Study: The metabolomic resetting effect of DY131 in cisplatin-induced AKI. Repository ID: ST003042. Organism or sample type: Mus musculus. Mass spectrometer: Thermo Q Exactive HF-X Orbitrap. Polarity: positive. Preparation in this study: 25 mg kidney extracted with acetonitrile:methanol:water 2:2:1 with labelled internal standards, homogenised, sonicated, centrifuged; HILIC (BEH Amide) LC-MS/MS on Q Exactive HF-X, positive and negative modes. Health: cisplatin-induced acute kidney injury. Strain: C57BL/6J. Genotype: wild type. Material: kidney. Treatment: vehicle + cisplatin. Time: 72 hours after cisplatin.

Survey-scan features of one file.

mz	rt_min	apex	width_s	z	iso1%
122.5	3.60	1.6e5	29	-	-
342.3	3.60	1.3e5	5	-	-
859.5	3.61	3.2e5	3	-	-
877.6	3.61	2.6e5	4	1	73
414.4	3.61	2.5e5	4	-	-
120.0	3.61	2.4e5	4	-	-
195.1	3.61	1.8e5	4	-	-
856.5	3.61	7.9e4	5	-	-
100.1	3.63	3.7e5	5	-	-
259.1	3.63	2.6e5	5	-	-
264.1	3.63	1.9e5	10	-	-
832.5	3.63	1.4e5	6	-	-
110.1	3.63	6.1e4	5	-	-
834.5	3.64	2.5e5	9	-	-
880.6	3.64	1.9e5	5	-	-
187.1	3.64	1.1e5	13	-	-
376.2	3.64	7.3e4	9	-	-
94.1	3.64	6.7e4	7	-	-
548.4	3.66	3.6e5	5	-	-
506.4	3.66	3.3e5	4	-	-
231.2	3.66	1.7e5	4	-	-
333.1	3.66	1.4e5	14	-	-
158.1	3.67	1.2e5	6	-	-
337.3	3.69	2.7e5	4	-	-
577.5	3.69	1.8e5	8	-	-
760.5	3.73	3.0e5	5	-	-
605.5	3.73	1.8e5	6	-	-
96.0	3.73	7.2e4	66	-	-
762.5	3.75	2.1e5	5	-	-
341.3	3.76	4.0e5	5	-	-
226.2	3.76	1.7e5	5	-	-
339.3	3.78	3.1e5	5	-	-
95.1	3.78	2.1e5	4	-	-
238.1	3.78	1.8e5	4	-	-
207.1	3.78	1.5e5	4	-	-
122.5	3.78	8.4e4	7	-	-
256.3	3.78	7.2e4	4	-	-
212.2	3.78	4.0e4	8	-	-
236.1	3.79	8.7e4	14	-	-
115.1	3.79	5.0e4	7	-	-
201.0	3.79	3.6e4	9	-	-
315.1	3.81	1.6e5	22	-	-
205.1	3.81	1.4e5	10	-	-
476.3	3.82	1.1e5	3	-	-
177.1	3.82	8.9e4	8	-	-
186.1	3.82	4.5e4	6	-	-
242.1	3.82	3.3e4	8	-	-
223.1	3.84	3.4e5	7	-	-
158.1	3.84	3.0e5	4	-	-
806.6	3.84	2.4e5	6	1	46
113.1	3.84	2.2e5	15	-	-
792.6	3.84	2.2e5	4	1	50
140.0	3.84	1.3e5	12	-	-
759.6	3.84	9.6e4	6	-	-
194.1	3.84	8.3e4	13	-	-
783.6	3.84	8.0e4	5	-	-
272.1	3.84	6.9e4	5	-	-
183.1	3.84	4.3e4	8	-	-
281.1	3.84	3.5e4	7	-	-
127.1	3.84	3.4e4	8	-	-
295.1	3.84	3.3e4	5	-	-
225.2	3.84	2.3e4	5	-	-
334.1	3.84	2.0e4	6	-	-
106.1	3.84	1.9e4	6	-	-
386.3	3.85	3.2e5	5	1	26
120.1	3.85	1.9e5	6	-	-
310.2	3.85	1.8e5	6	-	-
164.0	3.85	8.0e4	4	-	-
322.2	3.85	5.1e4	6	-	-
135.6	3.85	4.1e4	6	-	-
154.0	3.85	3.6e4	7	-	-
299.1	3.85	3.3e4	6	-	-
231.1	3.87	3.5e5	4	-	-
288.2	3.87	3.0e5	4	-	-
397.2	3.87	8.2e4	5	-	-
140.1	3.87	6.0e4	7	-	-
250.1	3.87	5.7e4	5	-	-
150.0	3.87	3.8e4	6	-	-
87.1	3.88	2.2e5	11	-	-
384.3	3.88	2.0e5	5	-	-
134.0	3.88	8.3e4	6	-	-
252.1	3.88	4.9e4	8	-	-
74.1	3.88	3.4e4	7	-	-
228.2	3.88	2.3e4	5	-	-
84.1	3.90	3.6e5	61	-	-
174.1	3.90	6.6e4	3	-	-
200.0	3.90	6.4e4	6	-	-
214.1	3.91	2.1e5	6	-	-
256.3	3.91	5.1e4	8	-	-
203.0	3.93	3.8e5	4	-	-
309.0	3.93	1.1e5	11	-	-
160.1	3.95	2.6e5	4	-	-
170.1	3.95	1.4e5	6	-	-
703.6	3.95	1.3e5	8	-	-
379.1	3.95	9.9e4	5	-	-
78.8	3.95	4.5e4	10	-	-
119.0	3.96	3.3e5	5	-	-
556.1	3.96	2.5e5	5	-	-
422.1	3.96	1.6e5	6	-	-
268.1	3.96	1.5e5	7	-	-
556.6	3.96	1.5e5	5	-	-
94.0	3.96	1.3e5	5	-	-
690.2	3.96	1.1e5	5	-	-
188.1	3.96	6.1e4	9	-	-
156.1	3.96	5.8e4	22	-	-
512.3	3.97	4.0e5	5	-	-
484.3	3.97	3.7e5	4	-	-
408.1	3.97	1.2e5	6	-	-
360.3	3.99	4.0e5	4	-	-
792.6	3.99	4.0e5	6	1	62
130.1	3.99	1.8e5	6	-	-
782.6	4.00	3.8e5	7	1	57
332.1	4.00	3.7e5	9	-	-
760.6	4.00	2.1e5	9	1	50
575.1	4.00	1.8e5	6	-	-
810.6	4.00	1.4e5	9	-	-
786.6	4.00	1.3e5	8	-	-
256.3	4.00	5.1e4	21	-	-
102.1	4.02	3.7e5	58	-	-
216.1	4.02	1.7e5	9	-	-
202.1	4.02	1.4e5	8	-	-
252.1	4.02	1.0e5	5	-	-
211.0	4.02	9.0e4	5	-	-
172.1	4.02	6.9e4	7	-	-
490.3	4.04	1.4e5	5	-	-
190.1	4.04	9.2e4	5	-	-
288.3	4.04	8.4e4	23	-	-
124.1	4.04	6.3e4	48	-	-
139.1	4.04	4.5e4	21	-	-
176.1	4.05	2.7e5	5	-	-
177.1	4.05	1.0e5	13	-	-
333.1	4.05	7.2e4	11	-	-
194.2	4.05	7.1e4	48	-	-
80.0	4.05	6.6e4	11	-	-
81.0	4.05	4.2e4	7	-	-
87.1	4.07	2.9e5	53	-	-
83.1	4.07	2.1e5	27	-	-
250.0	4.07	3.9e4	6	-	-
402.1	4.08	4.0e4	7	-	-
314.1	4.08	3.9e4	9	-	-
234.2	4.08	3.4e4	4	-	-
209.2	4.08	3.3e4	9	-	-
238.1	4.08	2.7e4	9	-	-
101.1	4.10	1.9e5	62	-	-
784.6	4.13	2.1e5	7	-	-
330.2	4.13	6.7e4	4	-	-
244.1	4.13	5.0e4	5	-	-
342.2	4.13	4.1e4	4	-	-
200.1	4.14	2.4e5	7	-	-
148.0	4.14	1.7e5	10	-	-
88.0	4.16	3.1e5	11	-	-
133.1	4.16	4.5e4	8	-	-
82.1	4.16	1.5e4	6	-	-
332.2	4.17	2.2e5	4	-	-
109.1	4.17	3.2e4	17	-	-
162.1	4.19	2.9e5	15	-	-
174.0	4.19	2.7e5	5	-	-
328.2	4.19	3.5e4	16	-	-
359.1	4.19	2.4e4	16	-	-
142.1	4.21	3.7e5	35	-	-
190.0	4.21	2.2e5	5	-	-
131.1	4.21	1.5e5	5	-	-
125.1	4.21	1.4e5	64	-	-
188.1	4.21	9.8e4	4	-	-
210.1	4.21	5.9e4	4	-	-
207.1	4.21	5.6e4	13	-	-
925.5	4.21	4.8e4	4	-	-
233.1	4.21	3.1e4	8	-	-
147.0	4.22	2.1e5	19	-	-
175.0	4.22	1.6e5	12	-	-
157.1	4.22	1.1e5	24	-	-
135.0	4.22	4.6e4	10	-	-
105.1	4.22	3.8e4	23	-	-
927.5	4.22	2.8e4	5	-	-
419.3	4.22	2.6e4	23	-	-
159.0	4.24	2.7e5	15	-	-
118.1	4.24	1.1e5	13	-	-
176.1	4.24	6.7e4	5	-	-
272.1	4.24	5.0e4	21	-	-
228.2	4.24	1.9e4	27	-	-
496.3	4.25	2.7e5	4	-	-
280.0	4.25	1.5e5	7	-	-
271.1	4.25	7.3e4	7	-	-
185.0	4.25	5.5e4	22	-	-
313.1	4.25	3.8e4	44	-	-
309.2	4.25	3.0e4	11	-	-
217.0	4.25	1.9e4	12	-	-
298.1	4.27	4.1e5	37	1	11
180.1	4.27	5.1e4	22	-	-
265.1	4.27	4.7e4	20	-	-
213.1	4.27	1.8e4	7	-	-
536.2	4.27	1.6e4	9	-	-
396.2	4.28	1.2e5	4	-	-
295.1	4.28	6.3e4	17	-	-
434.2	4.28	5.0e4	5	-	-
161.0	4.28	4.5e4	8	-	-
212.1	4.30	6.2e4	6	-	-
121.1	4.30	4.2e4	20	-	-
322.2	4.30	2.3e4	12	-	-
82.1	4.30	1.7e4	7	-	-
216.1	4.31	1.3e5	5	-	-
218.1	4.31	5.6e4	4	-	-
230.1	4.31	3.5e4	4	-	-
176.1	4.33	5.2e4	5	-	-
106.1	4.33	2.9e4	20	-	-
184.1	4.35	2.6e5	6	-	-
266.1	4.35	1.3e5	13	-	-
259.1	4.35	9.9e4	9	-	-
570.3	4.35	7.4e4	7	-	-
234.0	4.35	5.1e4	11	-	-
282.0	4.35	5.0e4	4	-	-
479.3	4.35	3.8e4	5	-	-
209.2	4.35	3.2e4	4	-	-
179.1	4.35	2.7e4	26	-	-
496.3	4.36	2.2e5	6	1	25
263.1	4.36	1.2e5	6	-	-
385.3	4.39	2.8e5	5	1	22
303.1	4.39	1.7e5	8	-	-
645.3	4.39	9.9e4	4	-	-
210.1	4.41	2.5e5	5	1	7
603.3	4.41	2.0e5	4	1	34
83.1	4.41	1.9e5	30	-	-
638.3	4.41	1.5e5	5	-	-
154.1	4.41	9.4e4	9	-	-
227.1	4.41	6.9e4	19	-	-
659.3	4.41	5.1e4	4	-	-
91.1	4.41	3.9e4	5	-	-
337.2	4.41	3.5e4	6	-	-
86.1	4.42	2.7e5	6	-	-
254.1	4.42	2.7e5	6	1	13
226.2	4.42	1.4e5	8	-	-
643.3	4.42	1.2e5	5	-	-
143.1	4.42	1.1e5	21	-	-
270.1	4.42	8.4e4	6	-	-
117.1	4.42	7.8e4	14	-	-
88.1	4.44	3.6e5	4	-	-
196.0	4.44	3.0e5	33	1	8
159.1	4.44	2.5e5	7	-	-
97.1	4.44	1.3e5	66	-	-
288.3	4.44	6.7e4	10	-	-
85.1	4.45	2.1e5	23	-	-
75.1	4.45	1.5e5	3	-	-
204.1	4.45	9.5e4	13	-	-
505.3	4.45	8.4e4	4	-	-
256.2	4.45	8.2e4	10	-	-
234.0	4.45	6.4e4	3	-	-
148.1	4.45	6.2e4	11	-	-
173.1	4.45	6.1e4	7	-	-
176.1	4.45	5.4e4	5	-	-
235.0	4.45	4.0e4	19	-	-
278.1	4.45	2.5e4	7	-	-
265.1	4.45	2.4e4	12	-	-
304.2	4.47	3.1e5	3	-	-
337.3	4.47	3.1e5	5	1	30
129.1	4.47	2.7e5	10	-	-
110.1	4.47	1.1e5	25	-	-
548.3	4.47	9.0e4	7	-	-
186.1	4.47	4.9e4	20	-	-
253.1	4.47	4.4e4	24	-	-
342.3	4.47	4.1e4	4	-	-
220.1	4.47	2.0e4	4	-	-
139.1	4.48	2.8e5	7	-	-
524.3	4.48	1.1e5	6	-	-
190.1	4.50	1.4e5	5	-	-
313.3	4.50	1.3e5	5	-	-
210.1	4.50	1.2e5	4	-	-
94.1	4.50	6.4e4	20	-	-
302.1	4.52	3.0e5	7	-	-
169.1	4.52	2.3e5	63	-	-
115.1	4.52	5.4e4	24	-	-
627.3	4.52	4.5e4	4	-	-
326.1	4.52	4.4e4	6	-	-
233.1	4.52	3.5e4	8	-	-
498.3	4.53	2.5e5	4	1	27
603.3	4.53	1.3e5	6	-	-
318.1	4.53	1.2e5	9	-	-
226.2	4.53	1.0e5	4	-	-
199.2	4.53	3.9e4	29	-	-
271.1	4.53	2.4e4	10	-	-
230.1	4.53	1.9e4	7	-	-
297.1	4.53	1.9e4	4	-	-
341.3	4.55	3.4e5	4	1	18
601.3	4.55	3.1e5	4	1	28
623.3	4.55	5.8e4	3	-	-
581.3	4.56	8.7e4	6	-	-
339.3	4.56	7.1e4	4	-	-
237.2	4.56	5.6e4	46	-	-
484.3	4.56	3.9e4	4	-	-
331.1	4.56	1.8e4	10	-	-
226.2	4.58	1.1e5	6	-	-
318.2	4.58	5.9e4	6	-	-
209.1	4.58	3.1e4	7	-	-
197.1	4.58	2.3e4	13	-	-
536.2	4.58	1.9e4	9	-	-
238.1	4.59	1.2e5	3	-	-
215.1	4.59	5.2e4	9	-	-
262.1	4.59	4.5e4	8	-	-
260.1	4.59	2.5e4	8	-	-
244.1	4.61	2.2e5	8	-	-
264.1	4.61	8.2e4	12	-	-
573.3	4.61	7.0e4	3	-	-
201.0	4.61	4.2e4	16	-	-
585.3	4.61	4.0e4	5	-	-
90.1	4.63	2.8e5	7	-	-
231.1	4.63	2.4e5	7	-	-
326.2	4.63	1.4e5	3	-	-
555.3	4.63	9.5e4	4	-	-
313.3	4.63	8.0e4	5	-	-
183.1	4.63	4.5e4	16	-	-
330.2	4.63	3.0e4	5	-	-
224.1	4.64	2.1e5	7	1	26
191.1	4.64	1.5e5	4	-	-
293.1	4.64	3.1e4	4	-	-
198.2	4.64	2.7e4	9	-	-
625.4	4.64	2.4e4	5	-	-
133.1	4.64	1.9e4	8	-	-
82.1	4.66	2.5e4	17	-	-
256.1	4.67	1.1e5	6	-	-
98.1	4.67	8.0e4	46	-	-
645.3	4.67	1.9e4	4	-	-
148.1	4.69	7.0e4	14	-	-
623.3	4.69	4.8e4	6	-	-
118.1	4.70	3.5e5	20	-	-
236.1	4.70	4.1e4	12	-	-
318.1	4.72	9.5e4	4	-	-
178.1	4.72	5.8e4	17	-	-
283.1	4.72	3.8e4	8	-	-
251.1	4.74	1.9e5	6	-	-
107.0	4.74	1.8e5	5	-	-
131.1	4.74	1.5e5	6	-	-
294.1	4.74	1.2e5	4	-	-
149.1	4.74	1.2e5	6	-	-
91.0	4.74	9.5e4	6	-	-
157.1	4.74	8.2e4	4	-	-
185.0	4.74	6.0e4	17	-	-
160.1	4.74	4.9e4	5	-	-
213.1	4.74	2.6e4	6	-	-
155.0	4.75	3.6e5	5	-	-
158.1	4.75	3.0e5	4	-	-
298.1	4.75	2.7e5	8	1	14
288.2	4.75	2.6e5	5	1	11
388.0	4.75	1.1e5	5	-	-
275.0	4.75	1.0e5	4	-	-
501.0	4.75	9.6e4	4	-	-
282.1	4.75	9.3e4	4	-	-
320.2	4.75	5.4e4	8	-	-
256.3	4.75	4.8e4	9	-	-
119.1	4.75	4.4e4	7	-	-
248.1	4.75	4.0e4	6	-	-
193.0	4.77	3.3e5	22	-	-
175.1	4.77	2.8e5	4	-	-
172.1	4.77	2.8e5	8	-	-
226.2	4.77	1.3e5	8	-	-
252.2	4.77	1.2e5	7	-	-
229.2	4.78	3.0e5	4	-	-
173.1	4.80	4.0e5	6	-	-
257.1	4.90	3.8e5	5	-	-
155.0	4.90	1.8e5	5	-	-
199.1	4.93	3.2e5	6	-	-
190.1	4.93	2.0e5	5	-	-
196.0	4.93	1.1e5	16	-	-
247.2	4.95	1.5e5	10	-	-
306.1	4.95	8.8e4	6	-	-
162.1	4.97	1.6e5	5	-	-
254.1	4.98	1.4e5	5	-	-
201.1	4.98	1.3e5	10	-	-
232.1	4.98	1.1e5	7	-	-
293.1	4.98	4.9e4	6	-	-
116.1	5.00	3.2e5	4	-	-
228.1	5.00	2.4e5	7	-	-
189.1	5.00	2.4e5	6	-	-
202.1	5.00	1.9e5	14	-	-
271.1	5.00	1.4e5	5	-	-
255.1	5.00	1.2e5	5	-	-
250.1	5.00	1.1e5	9	-	-
98.1	5.00	1.0e5	5	-	-
172.1	5.00	8.6e4	11	-	-
298.1	5.00	8.3e4	17	-	-
266.1	5.00	7.5e4	6	-	-
158.1	5.00	5.1e4	8	-	-
186.1	5.01	1.8e5	5	-	-
89.0	5.01	1.7e5	20	-	-
90.1	5.01	7.3e4	37	-	-
252.2	5.01	3.0e4	9	-	-
183.1	5.03	3.3e5	5	-	-
211.1	5.03	3.4e4	7	-	-
117.1	5.04	4.0e5	8	-	-
239.1	5.04	5.9e4	5	-	-
295.1	5.04	2.5e4	10	-	-
200.1	5.06	1.4e5	5	-	-
237.1	5.06	1.2e5	8	-	-
85.1	5.06	1.1e5	7	-	-
323.0	5.06	8.5e4	14	-	-
339.0	5.06	8.0e4	17	-	-
146.1	5.06	7.5e4	7	-	-
256.3	5.06	3.9e4	6	-	-
234.1	5.07	2.0e5	5	-	-
241.0	5.07	1.2e5	19	-	-
256.2	5.07	7.0e4	10	-	-
124.1	5.07	3.9e4	11	-	-
